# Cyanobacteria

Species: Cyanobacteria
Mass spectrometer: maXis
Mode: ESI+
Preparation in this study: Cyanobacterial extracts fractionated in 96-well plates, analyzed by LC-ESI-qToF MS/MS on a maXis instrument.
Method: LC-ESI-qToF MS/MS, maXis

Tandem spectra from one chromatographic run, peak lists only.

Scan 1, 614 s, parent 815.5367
mz: 815.5256,813.4984,499.3220,498.3082,497.3050,459.2522,243.1008,221.2294,127.0423,70.9996
Intensity: 100,21,11,10,25,10,9,10,9,10

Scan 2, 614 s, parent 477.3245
mz: 477.3198,475.3454,474.3560,474.1050,406.2111,365.1958,313.2733,234.1085,181.0902,153.0512
Intensity: 100,45,36,22,18,30,61,16,18,18

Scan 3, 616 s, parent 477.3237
mz: 477.3171,475.3485,475.3369,474.3540,461.4429,439.1363,417.3499,413.2612,313.2839,270.3050
Intensity: 100,51,20,65,20,20,21,36,25,18

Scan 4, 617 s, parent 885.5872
mz: 885.5798,497.3061,496.5757,496.3014,496.2460,495.5700,495.3004,494.5654,414.2666,413.2675
Intensity: 10,5,6,39,3,16,100,50,11,24

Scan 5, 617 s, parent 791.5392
mz: 791.5314,531.4721,331.2908,314.2792,313.2732,299.1920,281.1916,263.1801,226.9508,219.1387
Intensity: 65,12,16,11,100,15,17,11,22,11

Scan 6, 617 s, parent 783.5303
mz: 783.5218,781.5139,653.3892,570.3159,542.2957,391.2862,373.1120,201.0338,185.0409,158.9695
Intensity: 100,28,13,13,17,14,14,15,12,13

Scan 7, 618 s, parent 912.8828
mz: 631.3356,583.2521,524.6023,523.6031,522.5988,260.1732,259.1676,226.9528,203.1082,158.9695
Intensity: 6,5,13,69,100,10,35,6,7,6

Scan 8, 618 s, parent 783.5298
mz: 783.5220,781.5045,654.3903,653.3872,651.3759,413.2652,373.1112,302.0959,301.0889,201.0303
Intensity: 100,73,19,32,14,54,14,14,24,14

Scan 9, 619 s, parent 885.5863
mz: 583.2279,522.5977,498.3188,497.2965,496.5748,496.3054,495.5694,495.3016,494.5625,226.9484
Intensity: 11,17,11,12,16,16,31,48,100,15

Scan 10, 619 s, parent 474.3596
mz: 474.3590,472.3334,471.4079,417.2508,361.1895,313.2728,306.1395,305.1346,249.0711,172.1170
Intensity: 100,27,37,29,22,24,16,21,27,22

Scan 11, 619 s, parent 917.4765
mz: 917.4726,783.5244,583.2604,523.6032,522.5969,466.5215,413.2610,313.2744,260.1740,259.1713
Intensity: 32,21,25,58,38,17,16,30,23,100

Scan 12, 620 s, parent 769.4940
mz: 769.4853,520.2927,519.2936,492.2665,491.2609,430.9194,313.2757,226.9540,201.1310,109.1020
Intensity: 100,7,8,9,19,9,14,9,6,13

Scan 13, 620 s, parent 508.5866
mz: 508.5829,506.3581,505.3481,472.2594,382.1654,379.7995,307.0873,306.0975,284.3212,266.2958
Intensity: 100,5,7,3,3,3,4,3,3,4

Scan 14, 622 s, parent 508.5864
mz: 508.5798,506.5678,506.3682,505.3674,464.5200,445.3272,440.8152,422.3094,226.9543,163.1219
Intensity: 100,3,4,12,3,6,3,3,4,3

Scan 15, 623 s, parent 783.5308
mz: 783.5250,597.3627,569.3306,513.2667,498.3136,497.3099,385.1804,373.1126,315.1043,301.0889
Intensity: 100,7,25,8,6,18,9,23,12,15

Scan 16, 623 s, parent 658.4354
mz: 658.4278,598.4091,546.3052,456.8377,426.2656,374.1573,314.1364,247.1322,246.1447,201.1506
Intensity: 100,14,22,12,15,11,13,16,15,11

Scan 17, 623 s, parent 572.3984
mz: 572.3936,512.3660,460.2694,400.2457,348.1371,266.1291,248.1310,226.9511,203.1103,202.1238
Intensity: 100,7,8,11,8,8,9,9,8,23

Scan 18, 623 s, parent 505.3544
mz: 505.3492,503.3530,502.4989,462.9884,380.1523,291.3036,270.3238,256.2999,234.7824,165.1670
Intensity: 100,12,13,9,9,10,11,19,11,10

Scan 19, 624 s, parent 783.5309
mz: 783.5212,654.3878,653.3869,569.3303,497.3095,461.3546,385.1829,374.1119,373.1107,301.0903
Intensity: 100,13,36,10,21,7,14,6,20,8

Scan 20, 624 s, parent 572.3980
mz: 572.3896,461.2691,460.2644,400.2479,288.1190,266.1381,248.1259,203.1253,202.1222,175.1127
Intensity: 100,7,10,12,11,11,16,8,13,7

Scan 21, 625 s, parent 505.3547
mz: 505.3495,503.8244,445.3358,344.7899,320.8604,265.9349,256.2935,249.1491,227.9645,142.0735
Intensity: 100,6,6,6,6,6,9,5,6,6

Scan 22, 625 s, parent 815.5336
mz: 815.5259,813.5211,768.3635,560.2803,559.2828,498.3100,497.3047,430.9064,406.0148,391.2960
Intensity: 100,24,8,9,9,17,27,15,9,9

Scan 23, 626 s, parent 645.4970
mz: 645.4882,643.4332,642.9039,582.1047,527.4187,477.3150,466.5460,362.9464,276.9356,227.9524
Intensity: 100,8,8,8,8,10,8,8,8,8

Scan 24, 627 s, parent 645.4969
mz: 645.4907,642.7847,489.4368,442.7775,374.8622,362.9230,294.9396,279.0832,238.9070,135.0018
Intensity: 100,8,6,7,6,6,9,7,8,10

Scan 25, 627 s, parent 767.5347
mz: 767.5256,765.5582,765.4977,566.8929,512.2943,511.2873,498.9001,226.9536,217.1898,141.1263
Intensity: 100,12,21,15,13,11,20,19,9,9

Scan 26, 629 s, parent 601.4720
mz: 601.4634,598.5170,567.8876,563.1592,498.9132,390.2022,362.9310,263.1255,226.9513,173.1496
Intensity: 100,5,5,6,6,6,6,6,8,8

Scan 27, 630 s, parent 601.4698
mz: 601.4630,599.3807,542.8651,457.3133,362.9253,275.0903,264.1201,263.1331,226.9496,173.1572
Intensity: 100,8,9,7,10,9,7,7,11,7

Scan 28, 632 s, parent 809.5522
mz: 809.5462,807.5243,790.5178,681.4335,680.4025,679.4099,497.3088,430.9181,226.9513,158.9652
Intensity: 100,61,16,20,27,43,17,14,32,18

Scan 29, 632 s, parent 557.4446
mz: 557.4389,555.8545,555.4125,554.5865,554.3707,526.3369,471.7878,226.9511,220.8718,158.9697
Intensity: 100,9,12,7,7,8,7,7,7,7

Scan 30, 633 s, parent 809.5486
mz: 809.5421,807.5280,805.5303,791.5357,681.4218,680.4142,679.4030,497.3098,226.9494,146.1174
Intensity: 100,62,12,9,9,22,67,12,15,11

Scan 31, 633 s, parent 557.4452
mz: 557.4399,554.3605,525.0135,517.5112,487.4485,479.4359,437.7369,352.8989,249.1871,158.9621
Intensity: 100,9,8,8,8,8,11,8,8,9

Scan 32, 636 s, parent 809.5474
mz: 807.6906,791.6920,749.6348,722.6053,721.5988,569.4470,498.4149,497.4094,465.3252,226.9958
Intensity: 48,42,21,34,100,33,32,60,27,26

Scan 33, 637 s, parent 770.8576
mz: 767.7081,767.6553,499.0007,491.3625,430.9992,314.3539,313.3331,226.9967,95.1133,82.9260
Intensity: 48,61,45,72,83,54,58,100,37,43

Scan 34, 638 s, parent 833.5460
mz: 831.6943,769.6323,765.6659,746.6028,745.5978,666.5228,663.5450,626.4866,625.4752,497.4141
Intensity: 94,28,29,37,100,30,50,29,29,55

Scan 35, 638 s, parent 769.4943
mz: 766.7006,567.0050,519.3979,492.3596,491.3641,431.0015,385.4171,362.9942,226.9995,158.9950
Intensity: 42,30,35,74,59,35,28,38,100,37

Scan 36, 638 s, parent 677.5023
mz: 675.5997,663.6057,578.9625,565.3975,488.9594,408.0134,252.9184,235.1505,195.1559,170.1233
Intensity: 100,56,71,59,55,61,58,61,62,55

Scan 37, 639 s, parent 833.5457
mz: 833.5375,831.5232,769.4944,765.5050,746.4554,745.4523,663.4080,625.3657,497.3097,226.9525
Intensity: 100,48,9,13,14,15,11,10,14,14

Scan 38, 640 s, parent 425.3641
mz: 425.3592,423.3478,388.2438,354.9586,226.9505,226.8815,188.1051,172.1171,146.1186,107.0875
Intensity: 100,5,4,6,6,5,5,4,4,4

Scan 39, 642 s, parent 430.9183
mz: 423.9147,362.9195,320.8614,295.1243,294.9426,226.9521,226.0876,222.9740,158.9657,84.9237
Intensity: 5,7,5,6,7,100,5,5,13,6

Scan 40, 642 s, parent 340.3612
mz: 340.3578,338.3371,325.3226,263.1255,247.2430,226.2144,192.1860,177.1642,170.1408,121.0994
Intensity: 100,7,7,6,5,6,7,6,6,7

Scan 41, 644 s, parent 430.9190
mz: 429.3190,429.2377,428.3434,313.2787,294.9316,250.8928,227.9591,226.9516,192.1859,158.9659
Intensity: 7,8,7,9,7,7,8,100,8,20

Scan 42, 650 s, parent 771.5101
mz: 771.5016,520.2952,519.2926,498.8991,494.2804,493.2769,430.9190,309.2425,226.9508,185.0406
Intensity: 100,4,10,3,7,22,4,3,9,3

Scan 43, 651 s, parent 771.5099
mz: 771.5045,566.8917,519.2936,498.9001,494.2774,493.2770,430.9138,362.9288,309.2411,226.9519
Intensity: 100,3,8,4,3,10,3,2,2,4

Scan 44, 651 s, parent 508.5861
mz: 508.5826,506.5785,506.3503,505.3497,442.8695,282.3109,270.3102,256.3018,226.9552,95.0898
Intensity: 100,2,4,10,2,2,3,2,2,2

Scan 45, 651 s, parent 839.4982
mz: 794.4913,773.5121,772.5076,771.5028,566.8885,519.2966,493.2845,430.9166,299.0659,226.9502
Intensity: 9,13,35,100,10,13,13,13,9,36

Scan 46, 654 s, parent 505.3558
mz: 505.3505,503.3985,503.3050,456.8324,388.8471,320.8657,256.3008,240.2478,229.0895,184.8900
Intensity: 100,18,19,19,19,27,22,18,19,33

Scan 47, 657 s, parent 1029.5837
mz: 1027.6875,963.5953,962.5881,961.5830,830.3323,754.7177,705.3328,495.5696,420.8120,226.9519
Intensity: 9,14,37,100,6,6,9,13,6,9

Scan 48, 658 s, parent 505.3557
mz: 503.4095,475.3025,445.3616,413.0337,371.1600,353.2061,321.8613,270.3076,185.8913,184.8853
Intensity: 77,72,75,57,64,56,77,100,75,61

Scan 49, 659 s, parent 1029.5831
mz: 1026.7209,983.4197,963.5876,962.5868,961.5880,716.2791,494.5696,430.8997,226.9528,158.9672
Intensity: 10,13,28,54,100,9,17,16,13,10

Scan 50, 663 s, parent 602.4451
mz: 602.4363,600.4178,545.3846,493.2731,490.3096,433.2544,225.0765,207.0641,179.0684,161.0591
Intensity: 100,26,24,23,22,44,68,49,21,24

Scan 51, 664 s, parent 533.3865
mz: 533.3808,531.5541,531.5198,531.3819,530.5225,474.3629,473.3599,284.2942,226.9502,158.9658
Intensity: 100,3,3,3,3,3,3,2,11,2

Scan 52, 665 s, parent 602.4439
mz: 602.4374,600.4207,598.4083,546.3779,545.3839,493.2715,490.3083,226.9494,226.0777,225.0740
Intensity: 100,48,15,18,28,24,23,32,19,23

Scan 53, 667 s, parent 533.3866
mz: 533.3805,531.4789,531.3854,498.9171,473.3558,284.3338,284.2928,226.9538,160.9705,159.9645
Intensity: 100,5,8,5,11,5,7,14,4,5

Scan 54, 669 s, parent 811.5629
mz: 811.5526,809.5359,570.3313,569.3275,498.3099,497.3055,385.1826,373.1099,301.0857,146.1183
Intensity: 100,4,5,8,4,10,6,7,5,4

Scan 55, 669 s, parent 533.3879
mz: 531.5669,531.5242,531.4119,531.3743,530.3665,475.3723,473.3952,431.2715,226.9508,158.9656
Intensity: 35,37,40,56,53,30,38,31,100,31

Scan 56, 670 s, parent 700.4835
mz: 700.4736,640.4530,566.8892,528.3255,430.9136,362.9279,320.1548,256.1394,226.9524,158.9637
Intensity: 100,17,23,47,55,39,24,18,37,21

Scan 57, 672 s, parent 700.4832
mz: 700.4764,641.4659,640.4571,566.8934,528.3298,498.8987,430.9158,362.9230,226.9517,158.9650
Intensity: 100,7,8,9,10,13,33,14,35,6

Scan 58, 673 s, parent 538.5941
mz: 538.5918,536.5840,535.3968,523.4143,499.2743,492.5771,438.4954,284.2979,270.3174,256.2646
Intensity: 32,100,14,8,13,9,9,14,11,8

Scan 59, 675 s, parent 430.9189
mz: 429.3250,428.3120,427.3434,427.2989,362.9285,294.9365,228.9567,227.9525,226.9523,158.9628
Intensity: 10,10,4,7,6,6,5,6,100,14

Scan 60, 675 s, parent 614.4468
mz: 614.4407,557.4692,504.3317,503.3177,502.3157,390.1932,379.9314,372.1828,316.1058,208.2410
Intensity: 100,6,8,8,21,10,8,6,7,7

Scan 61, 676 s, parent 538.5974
mz: 536.5828,536.4492,536.3339,535.3931,340.3658,285.2987,284.2915,283.1579,268.3133,142.9441
Intensity: 100,9,14,13,12,10,21,9,12,10

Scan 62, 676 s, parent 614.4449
mz: 614.4391,611.9086,611.7117,503.3145,502.3156,391.1875,390.1887,316.1185,310.3531,226.9599
Intensity: 100,5,5,9,22,4,12,7,6,5

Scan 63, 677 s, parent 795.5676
mz: 793.5219,791.5363,728.7621,539.3193,497.3061,453.5422,320.8698,226.9537,174.9378,109.1007
Intensity: 85,79,77,66,98,62,100,89,60,70

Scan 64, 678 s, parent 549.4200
mz: 547.4285,546.5524,546.3865,497.2784,489.3954,475.2827,448.3567,441.2166,270.2892,226.9502
Intensity: 13,11,13,100,12,14,11,13,10,12

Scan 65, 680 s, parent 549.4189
mz: 546.5739,498.2812,497.3635,497.2809,475.3083,447.3373,441.2134,417.2543,392.3362,210.1119
Intensity: 9,9,6,100,11,7,16,6,7,5

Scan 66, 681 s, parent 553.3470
mz: 551.6201,550.6218,550.4091,499.2816,498.3968,498.3656,498.2819,497.2789,441.2155,388.7953
Intensity: 8,9,9,13,12,9,27,100,12,9

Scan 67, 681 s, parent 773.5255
mz: 773.5170,566.8892,521.3060,498.9006,494.5805,493.2760,430.9119,362.9270,226.9534,185.0405
Intensity: 100,12,12,8,7,28,9,10,32,16

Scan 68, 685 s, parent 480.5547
mz: 480.5504,449.2799,322.3177,292.3576,269.3181,243.9335,204.0430,177.9624,172.1168,165.1721
Intensity: 100,2,2,2,2,2,2,2,2,3

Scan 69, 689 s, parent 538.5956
mz: 538.5906,536.5768,535.5742,535.3984,492.5469,326.8778,320.8676,284.2929,282.3067,142.9381
Intensity: 22,100,8,9,10,7,8,15,8,10

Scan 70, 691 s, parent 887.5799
mz: 887.5677,885.6119,884.6481,726.5337,659.3604,632.3341,631.3281,362.9192,314.2632,226.9498
Intensity: 100,3,2,3,5,2,9,2,2,7

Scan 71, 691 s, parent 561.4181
mz: 559.5602,559.3915,558.5557,518.5599,502.4076,501.3918,348.0408,326.9640,310.3169,166.0551
Intensity: 55,73,100,24,25,29,23,23,25,23

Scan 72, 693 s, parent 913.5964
mz: 913.5879,909.6773,860.6483,631.3283,494.5683,466.5366,360.1463,324.0959,226.9503,103.1025
Intensity: 100,7,7,9,8,7,6,6,17,6

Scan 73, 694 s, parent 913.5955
mz: 913.5875,911.6217,751.5659,685.3643,659.3662,657.3511,631.3269,522.5938,494.5756,226.9519
Intensity: 100,8,5,6,6,9,11,7,5,7

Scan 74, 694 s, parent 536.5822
mz: 536.5757,534.3806,533.8582,533.3840,492.5482,451.8151,442.3757,284.3494,284.2961,282.2797
Intensity: 100,16,8,14,11,7,8,8,19,8

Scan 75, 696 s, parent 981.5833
mz: 915.5909,914.5931,913.5910,690.7914,659.3704,522.6080,430.9103,362.9263,232.9113,226.9526
Intensity: 18,31,100,4,7,4,4,5,4,9

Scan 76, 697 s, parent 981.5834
mz: 935.5748,915.5897,914.5928,913.5895,773.5363,658.3500,508.5822,494.5620,430.9061,226.9534
Intensity: 7,14,50,100,7,7,7,6,7,9

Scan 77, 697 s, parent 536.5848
mz: 536.5826,534.5992,534.5583,534.3816,533.4103,533.3781,520.5887,296.2922,285.2988,254.2878
Intensity: 100,12,12,28,19,30,12,13,12,14

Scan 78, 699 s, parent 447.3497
mz: 447.3486,445.3121,444.4567,387.3310,381.3031,259.0252,243.9399,226.9566,178.9851,167.0428
Intensity: 100,7,4,6,3,3,4,5,3,3

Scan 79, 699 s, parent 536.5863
mz: 536.5869,534.8295,534.3897,533.4274,533.4067,533.3385,469.3278,285.3020,284.3393,284.2976
Intensity: 100,10,18,10,11,11,11,10,8,10

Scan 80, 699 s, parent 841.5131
mz: 775.5339,774.5225,773.5230,733.4885,702.8733,566.8981,294.9431,279.0854,226.9513,158.9672
Intensity: 19,17,28,21,34,32,17,21,100,34

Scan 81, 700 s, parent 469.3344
mz: 469.3321,467.5395,467.2990,466.5384,329.1795,328.9930,268.0344,226.9529,200.9542,186.9013
Intensity: 100,39,8,34,12,3,4,4,4,3

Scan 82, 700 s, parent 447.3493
mz: 447.3481,444.4541,429.2815,428.9723,379.0067,311.1060,252.8812,237.1380,167.0380,149.0265
Intensity: 100,10,9,8,8,7,8,8,8,8

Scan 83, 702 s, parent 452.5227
mz: 452.5178,450.3677,450.2078,449.3582,372.8449,260.0475,259.0359,214.2486,188.0390,187.0393
Intensity: 100,9,4,13,3,3,3,3,4,3

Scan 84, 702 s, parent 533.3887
mz: 533.3840,531.5312,530.5154,398.3673,338.8244,325.3401,284.2979,233.1168,226.9524,158.9664
Intensity: 100,23,34,52,18,20,42,18,85,18

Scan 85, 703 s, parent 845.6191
mz: 845.6100,842.6501,785.5845,733.4692,730.5109,673.4592,297.1003,279.0857,251.0999,207.1025
Intensity: 100,16,16,14,7,11,9,22,11,14

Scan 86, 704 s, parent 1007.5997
mz: 941.6061,940.6030,939.5994,816.4326,725.3257,703.8952,494.5550,476.3885,430.9106,226.9529
Intensity: 22,70,100,10,9,9,11,9,17,24

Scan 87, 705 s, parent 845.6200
mz: 845.6121,843.6440,842.6567,786.5870,785.5809,734.4849,733.4854,673.4650,522.6015,297.0966
Intensity: 100,12,10,6,11,7,10,8,7,7

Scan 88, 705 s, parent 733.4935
mz: 733.4866,730.5240,673.4614,561.3408,494.5670,362.9229,279.0881,235.0988,226.9541,158.9641
Intensity: 100,18,15,18,32,16,25,15,22,16

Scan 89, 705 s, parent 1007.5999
mz: 942.5931,941.6127,940.7091,940.6055,939.6000,770.8464,724.3309,683.3580,494.5669,226.9509
Intensity: 7,11,6,47,100,7,6,7,7,11

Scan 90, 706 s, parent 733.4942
mz: 733.4849,731.5438,730.5218,621.3501,494.5650,430.9117,362.9254,279.0883,226.9527,158.9624
Intensity: 100,17,24,7,10,26,13,9,23,13

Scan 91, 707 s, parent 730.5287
mz: 686.4194,673.4614,621.3595,523.5958,494.5648,362.9227,305.1693,279.0817,233.0870,226.9530
Intensity: 52,100,92,59,52,78,50,68,58,93

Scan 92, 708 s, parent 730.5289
mz: 730.5249,673.4670,561.3347,498.8990,494.5651,430.9193,279.0877,233.0831,226.9521,158.9655
Intensity: 87,51,40,45,59,57,100,38,49,78

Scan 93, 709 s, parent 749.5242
mz: 749.5172,747.5707,746.8473,710.3784,636.4525,521.3120,495.2981,494.5687,469.2833,362.9172
Intensity: 100,43,18,9,12,11,10,10,17,12

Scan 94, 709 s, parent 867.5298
mz: 865.6144,801.5437,800.5391,799.5339,702.8362,566.9023,543.2944,497.3121,430.9117,226.9520
Intensity: 7,16,41,100,6,6,7,21,12,14

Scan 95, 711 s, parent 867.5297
mz: 801.5352,800.5303,799.6658,799.5289,566.8823,543.2971,497.3044,334.1389,299.0827,226.9488
Intensity: 11,52,13,100,14,10,12,7,9,21

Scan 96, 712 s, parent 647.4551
mz: 647.4458,536.3241,535.3273,527.4078,479.2534,424.2037,423.1859,226.9511,211.0591,149.0579
Intensity: 100,7,20,6,6,5,6,6,6,8

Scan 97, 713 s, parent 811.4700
mz: 811.4584,809.5194,739.7612,584.2530,583.2534,555.2163,308.1887,270.9853,226.9491,174.1115
Intensity: 100,19,9,13,19,14,8,12,8,9

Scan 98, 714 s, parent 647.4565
mz: 647.4492,645.9045,645.5005,536.3269,535.3197,423.1942,362.9255,311.9233,226.9500,164.9211
Intensity: 100,2,3,4,6,2,3,2,2,2

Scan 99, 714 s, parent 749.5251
mz: 749.5177,747.5587,746.8322,710.3823,521.3082,496.2928,495.2925,469.2690,243.0797,185.0432
Intensity: 100,8,15,8,6,10,27,6,5,5

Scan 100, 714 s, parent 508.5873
mz: 508.5806,506.5675,506.5251,469.8000,469.3190,270.3159,256.2984,254.2884,226.9511,226.2605
Intensity: 100,4,9,4,4,4,9,5,5,4
